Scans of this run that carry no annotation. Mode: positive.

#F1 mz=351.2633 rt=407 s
ions = [(55.0561, 237), (67.0563, 565), (69.0719, 136), (79.0565, 819), (81.0723, 553), (91.0569, 514), (93.0727, 999), (95.0883, 412), (105.0730, 637), (107.0888, 567), (109.1045, 175), (119.0891, 588), (121.1048, 431), (131.0892, 185), (133.1052, 602), (135.1206, 414), (145.1054, 241), (147.1210, 417), (149.1368, 227), (157.1062, 116), (159.1209, 252), (161.1372, 308), (171.1218, 153), (175.1532, 131), (241.2027, 238), (259.2132, 914), (277.2237, 114), (351.2626, 772)]

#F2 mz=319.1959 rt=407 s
ions = [(55.0561, 606), (56.0514, 436), (56.0640, 206), (57.0718, 55), (60.0463, 79), (67.0563, 125), (69.0354, 62), (69.0719, 112), (81.0720, 299), (82.0800, 74), (83.0516, 694), (83.0879, 166), (84.0468, 826), (85.1173, 62), (86.0626, 299), (95.0883, 62), (96.0961, 68), (99.0836, 57), (107.0885, 348), (112.0917, 116), (115.0421, 89), (122.1126, 225), (123.1204, 999), (125.0996, 549), (139.1162, 76), (140.1235, 221), (170.1224, 610), (280.0715, 71)]

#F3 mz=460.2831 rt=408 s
ions = [(69.0356, 41), (91.0571, 26), (107.0887, 137), (119.0891, 999), (135.0844, 221), (281.1462, 42), (415.2232, 79)]

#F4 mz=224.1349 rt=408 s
ions = [(53.0404, 29), (56.9441, 66), (58.0670, 135), (60.0827, 83), (72.9393, 55), (73.0667, 23), (79.0565, 180), (90.9504, 23), (91.0569, 157), (93.0726, 673), (95.0521, 33), (97.9715, 61), (102.9515, 15), (103.0570, 27), (105.0476, 27), (113.9671, 317), (114.9519, 16), (119.0527, 82), (121.0684, 231), (131.9782, 63), (141.9629, 140), (155.9787, 73), (156.9870, 18), (159.9737, 155), (165.0594, 361), (177.9616, 26), (200.9785, 77), (224.1347, 999)]

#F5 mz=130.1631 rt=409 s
ions = [(57.0718, 81), (74.0258, 58), (74.0986, 126), (78.0011, 77), (84.0831, 32), (86.0090, 13), (86.0990, 18), (87.0067, 346), (88.1147, 543), (96.0123, 34), (112.9699, 18), (113.9672, 91), (130.1629, 999)]

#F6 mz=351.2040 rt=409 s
ions = [(55.0561, 227), (67.0563, 400), (69.0719, 134), (79.0565, 760), (81.0722, 546), (91.0569, 564), (93.0726, 970), (95.0883, 379), (105.0729, 667), (107.0887, 524), (109.1046, 206), (119.0892, 630), (121.1047, 453), (131.0892, 217), (133.1051, 500), (135.1208, 455), (145.1055, 241), (147.1212, 504), (149.1371, 224), (157.1058, 132), (159.1216, 221), (161.1372, 367), (171.1221, 145), (175.1530, 136), (185.1378, 158), (241.2024, 301), (259.2130, 999), (277.2237, 127)]

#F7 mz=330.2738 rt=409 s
ions = [(55.0561, 509), (57.0354, 167), (67.0563, 999), (69.0720, 482), (79.0566, 497), (81.0723, 883), (83.0515, 240), (83.0879, 344), (91.0569, 308), (93.0727, 595), (95.0519, 142), (95.0884, 507), (97.1040, 201), (105.0730, 249), (107.0887, 279), (109.1044, 513), (119.0891, 246), (121.1048, 257), (123.1203, 166), (125.0994, 142), (133.1050, 189), (139.1158, 284), (155.1114, 306), (173.1225, 464), (195.1442, 168), (211.1390, 156), (277.2242, 685), (295.2346, 517)]

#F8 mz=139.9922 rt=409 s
ions = [(57.9368, 218), (58.0670, 173), (61.9654, 32), (67.9203, 46), (69.0721, 42), (70.0670, 55), (83.0631, 77), (116.9754, 999)]

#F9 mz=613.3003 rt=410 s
ions = [(55.0562, 92), (81.0722, 131), (95.0884, 111), (105.0729, 117), (107.0887, 148), (109.1043, 108), (119.0890, 94), (126.0258, 709), (131.0895, 84), (145.1053, 138), (147.1214, 96), (157.1053, 122), (159.1217, 158), (171.1218, 85), (183.1226, 85), (185.1383, 115), (199.1537, 135), (208.0694, 143), (209.1389, 267), (213.1704, 128), (227.1493, 179), (227.1860, 106), (319.2510, 202), (337.2625, 371), (462.2803, 999), (480.2915, 569), (498.3039, 456), (516.3151, 148)]

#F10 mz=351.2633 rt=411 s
ions = [(55.0561, 214), (67.0562, 426), (69.0719, 155), (79.0565, 929), (81.0722, 486), (91.0568, 647), (93.0726, 999), (95.0881, 310), (105.0731, 766), (107.0886, 579), (109.1044, 190), (119.0892, 632), (121.1049, 522), (131.0894, 188), (133.1051, 691), (135.1207, 384), (143.0897, 149), (145.1055, 231), (147.1210, 487), (149.1368, 153), (159.1213, 225), (161.1370, 373), (171.1218, 148), (173.1373, 134), (185.1386, 200), (241.2018, 249), (259.2130, 959), (351.2622, 590)]

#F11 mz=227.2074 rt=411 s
ions = [(55.0561, 188), (57.0718, 117), (67.0563, 239), (69.0720, 878), (71.0877, 62), (73.0670, 61), (81.0723, 343), (83.0879, 328), (85.0673, 185), (93.0726, 191), (95.0883, 956), (97.1039, 80), (99.0834, 121), (107.0887, 311), (109.1044, 999), (111.1199, 71), (119.9790, 81), (121.1048, 443), (123.1204, 316), (127.1154, 64), (135.1207, 356), (139.1158, 57), (149.1369, 390), (151.1526, 618), (163.9696, 77), (191.1850, 626), (209.1601, 110), (227.2074, 144)]

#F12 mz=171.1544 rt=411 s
ions = [(55.0561, 241), (72.0465, 999), (83.0880, 296), (89.0735, 905), (171.1542, 949)]

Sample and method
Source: Mus musculus
Instrument: Q Exactive
Project: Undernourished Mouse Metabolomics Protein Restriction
